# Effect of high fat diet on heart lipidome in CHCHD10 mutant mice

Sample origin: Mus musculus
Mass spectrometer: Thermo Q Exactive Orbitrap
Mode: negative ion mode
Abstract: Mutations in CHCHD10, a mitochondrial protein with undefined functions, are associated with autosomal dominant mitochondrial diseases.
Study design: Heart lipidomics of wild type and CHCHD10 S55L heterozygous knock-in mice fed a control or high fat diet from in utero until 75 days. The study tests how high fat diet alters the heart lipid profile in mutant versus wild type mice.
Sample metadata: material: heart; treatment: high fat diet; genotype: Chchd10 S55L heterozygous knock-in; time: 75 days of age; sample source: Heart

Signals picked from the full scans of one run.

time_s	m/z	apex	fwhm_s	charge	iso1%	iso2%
1054	265.148	8.4e4	7	-	-	-
1055	1480.044	2.3e5	9	1	108	-
1055	904.569	2.2e5	9	1	57	-
1055	1498.083	2.1e5	6	1	89	-
1055	857.565	1.0e5	5	-	-	-
1056	866.593	5.4e5	11	1	55	-
1056	1430.023	5.0e5	7	1	101	-
1056	801.567	3.2e5	8	-	-	-
1056	1506.079	2.1e5	15	1	107	-
1056	799.486	1.9e5	6	-	-	-
1056	901.441	1.8e5	6	-	-	-
1056	1542.091	1.6e5	6	-	-	-
1056	777.501	1.5e5	6	-	-	-
1056	633.506	1.4e5	8	-	-	-
1056	784.548	1.4e5	7	-	-	-
1056	812.487	1.1e5	7	-	-	-
1056	804.470	1.1e5	7	-	-	-
1056	312.172	1.0e5	6	-	-	-
1056	1472.070	1.0e5	5	-	-	-
1057	293.176	4.4e5	70	-	-	-
1057	1532.095	2.1e5	11	-	-	-
1057	736.551	2.1e5	9	-	-	-
1057	882.488	1.9e5	14	-	-	-
1057	1552.060	1.7e5	10	-	-	-
1057	1484.007	1.4e5	5	-	-	-
1057	1566.965	1.4e5	14	-	-	-
1059	787.596	2.9e5	10	-	-	-
1059	844.489	2.4e5	7	-	-	-
1059	933.599	2.2e5	13	1	49	-
1059	1486.017	1.6e5	6	-	-	-
1059	326.187	1.5e5	8	-	-	-
1060	1259.799	4.1e5	10	1	76	48
1060	339.200	3.4e5	40	-	-	-
1060	933.446	3.1e5	9	1	57	-
1060	1530.090	3.0e5	10	-	-	-
1060	1505.076	2.0e5	6	-	-	-
1060	232.365	6.4e4	9	-	-	-
1060	481.332	6.3e4	7	-	-	-
1061	1456.038	5.7e5	8	1	77	51
1061	1512.038	4.5e5	14	1	84	-
1061	1516.008	4.4e5	6	1	88	52
1061	876.471	3.9e5	13	1	47	-
1061	570.466	3.0e5	10	-	-	-
1061	747.427	2.5e5	8	-	-	-
1061	1249.778	2.4e5	8	-	-	-
1061	1554.077	2.1e5	9	1	58	-
1061	1266.984	1.6e5	7	-	-	-
1061	221.154	1.5e5	7	-	-	-
1061	572.462	1.4e5	8	-	-	-
1061	294.179	7.4e4	23	-	-	-
1061	1533.100	6.2e4	8	-	-	-
1061	232.370	5.5e4	8	-	-	-
1062	791.592	3.3e5	9	1	48	-
1062	830.477	3.2e5	13	-	-	-
1062	745.972	2.7e5	7	-	-	-
1062	1525.046	1.9e5	5	-	-	-
1062	788.600	1.6e5	9	-	-	-
1062	327.232	5.5e4	11	-	-	-
1063	1578.076	3.8e5	10	1	92	-
1063	846.438	1.7e5	9	-	-	-
1063	602.892	1.5e5	5	-	-	-
1063	894.443	7.8e4	11	-	-	-
1064	858.527	5.2e5	16	1	52	-
1064	1510.024	3.5e5	10	1	67	-
1064	1553.065	1.6e5	13	-	-	-
1064	297.153	1.5e5	16	-	-	-
1064	633.885	5.8e4	14	-	-	-
1065	871.570	5.4e5	21	1	44	-
1065	1543.031	3.0e5	8	-	-	-
1065	1560.063	3.0e5	5	1	80	-
1065	831.487	2.8e5	17	-	-	-
1065	803.520	2.7e5	8	1	59	-
1065	634.882	2.1e5	13	-	-	-
1065	762.567	1.8e5	9	-	-	-
1065	824.486	1.4e5	7	-	-	-
1065	340.203	6.3e4	9	-	-	-
1067	325.184	4.7e5	47	-	-	-
1067	311.169	4.0e5	47	1	19	-
1067	1536.044	2.1e5	15	1	104	-
1067	1539.067	2.0e5	24	-	-	-
1067	236.105	1.4e5	15	-	-	-
1067	473.282	1.2e5	11	-	-	-
1067	265.148	7.0e4	7	-	-	-
1068	1542.030	1.9e5	9	-	-	-
1068	851.565	1.6e5	11	-	-	-
1068	752.560	1.1e5	9	-	-	-
1068	771.972	1.1e5	7	-	-	-
1069	772.588	3.2e5	8	-	-	-
1069	857.502	3.1e5	7	-	-	-
1069	902.486	2.8e5	8	1	57	-
1069	1556.100	2.5e5	9	-	-	-
1069	856.492	2.3e5	7	-	-	-
1070	1540.114	2.8e5	6	1	114	-
1070	794.534	2.6e5	10	1	76	-
1070	1538.059	2.2e5	14	-	-	-
1070	908.503	1.8e5	5	-	-	-
1070	1566.122	1.4e5	5	-	-	-
1070	1558.110	1.2e5	9	-	-	-
1070	959.614	1.2e5	8	-	-	-
1071	884.564	3.2e5	6	-	-	-
1071	875.564	2.7e5	10	-	-	-
1071	848.582	2.3e5	8	-	-	-
1071	820.551	2.1e5	15	-	-	-
1071	906.584	2.1e5	6	-	-	-
1071	1544.110	2.0e5	5	1	88	-
1071	1550.110	1.2e5	7	-	-	-
1072	1580.105	4.4e5	11	1	130	-
1072	752.525	2.9e5	11	-	-	-
1072	833.568	2.1e5	7	-	-	-
1072	823.550	2.1e5	9	-	-	-
1072	824.546	2.1e5	13	-	-	-
1072	805.565	5.0e4	6	-	-	-
1074	1576.125	2.5e5	13	-	-	-
1074	981.568	2.0e5	11	-	-	-
1074	723.516	1.3e5	7	-	-	-
1075	794.569	2.4e5	8	-	-	-
1075	845.567	1.8e5	11	1	56	-
1075	844.563	1.7e5	14	-	-	-
1075	876.571	1.6e5	13	-	-	-
1076	864.613	4.7e5	15	1	58	-
1076	800.553	4.1e5	13	-	-	-
1076	930.561	2.8e5	10	-	-	-
1076	879.710	2.1e5	6	-	-	-
1076	1014.566	2.0e5	15	-	-	-
1076	1266.982	1.7e5	8	-	-	-
1076	1026.524	1.5e5	9	-	-	-
1077	219.651	5.3e5	11	-	-	-
1077	1008.550	3.6e5	13	1	59	-
1077	962.554	2.8e5	14	1	97	-
1077	879.481	2.6e5	9	-	-	-
1077	219.901	2.4e5	11	-	-	-
1077	233.154	1.4e5	9	-	-	-
1077	647.466	1.4e5	6	-	-	-
1077	219.528	7.1e4	8	-	-	-
1078	798.544	5.4e5	13	-	-	-
1078	825.566	2.3e5	14	-	-	-
1078	879.277	1.9e5	13	-	-	-
1078	734.513	1.2e5	10	-	-	-
1078	993.573	1.2e5	9	-	-	-
1079	1582.116	4.9e5	14	1	97	65
1079	982.573	1.3e5	6	-	-	-
1079	219.776	1.1e5	11	-	-	-
1079	1019.671	9.7e4	8	-	-	-
1080	1574.116	4.5e5	14	1	87	-
1080	955.552	3.2e5	11	1	51	-
1080	640.625	1.2e5	12	-	-	-
1080	827.520	1.2e5	11	-	-	-
1080	992.573	5.9e4	11	-	-	-
1080	235.926	5.1e4	28	-	-	-
1082	778.539	3.9e5	5	-	-	-
1082	1530.054	3.0e5	6	1	65	48
1082	1476.087	2.1e5	7	-	-	-
1082	1541.075	1.9e5	13	-	-	-
1082	1015.572	1.6e5	8	-	-	-
1082	776.601	1.5e5	6	-	-	-
1082	931.565	1.5e5	13	-	-	-
1082	695.994	1.2e5	15	-	-	-
1082	1507.060	1.0e5	10	-	-	-
1083	843.535	9.2e4	5	-	-	-
1083	964.568	9.2e4	6	-	-	-
1084	673.481	3.7e5	15	1	52	-
1084	824.582	1.3e5	10	-	-	-
1084	875.515	1.3e5	7	-	-	-
1084	1083.571	9.8e4	13	-	-	-
1084	1421.116	7.7e4	6	-	-	-
1085	709.617	1.4e5	5	-	-	-
1085	920.498	1.0e5	6	-	-	-
1085	1209.783	8.5e4	6	-	-	-
1085	849.500	8.5e4	10	-	-	-
1086	1501.098	2.5e5	7	1	95	51
1086	1221.785	1.2e5	6	-	-	-
1086	874.503	7.6e4	5	-	-	-
1087	1433.073	2.9e5	8	1	117	57
1087	1488.041	2.6e5	7	1	99	-
1087	904.568	1.8e5	6	-	-	-
1087	790.599	1.5e5	6	-	-	-
1087	634.882	1.2e5	13	-	-	-
1087	853.535	1.1e5	8	-	-	-
1087	815.505	9.0e4	12	-	-	-
1087	340.203	8.5e4	9	-	-	-
1088	807.490	2.7e5	8	-	-	-
1088	858.488	2.0e5	7	-	-	-
1088	1464.044	1.9e5	6	1	73	-
1088	1471.036	1.8e5	6	-	-	-
1088	1540.069	1.6e5	10	-	-	-
1088	249.978	1.2e5	29	-	-	-
1088	379.268	4.9e4	14	-	-	-
1090	785.509	5.0e5	7	-	-	-
1090	806.476	2.2e5	8	-	-	-
1090	852.472	2.1e5	7	1	55	-
1090	909.598	2.0e5	9	1	57	-
1090	1468.012	1.3e5	5	1	62	-
1090	909.447	1.2e5	7	1	84	-
1091	860.540	3.3e5	10	-	-	-
1091	1524.088	2.4e5	9	1	105	76
1091	672.498	2.3e5	8	-	-	-
1091	728.524	2.2e5	10	-	-	-
1091	1562.079	1.9e5	6	1	141	-
1091	1496.046	1.7e5	9	-	-	-
1091	1443.112	1.4e5	5	-	-	-
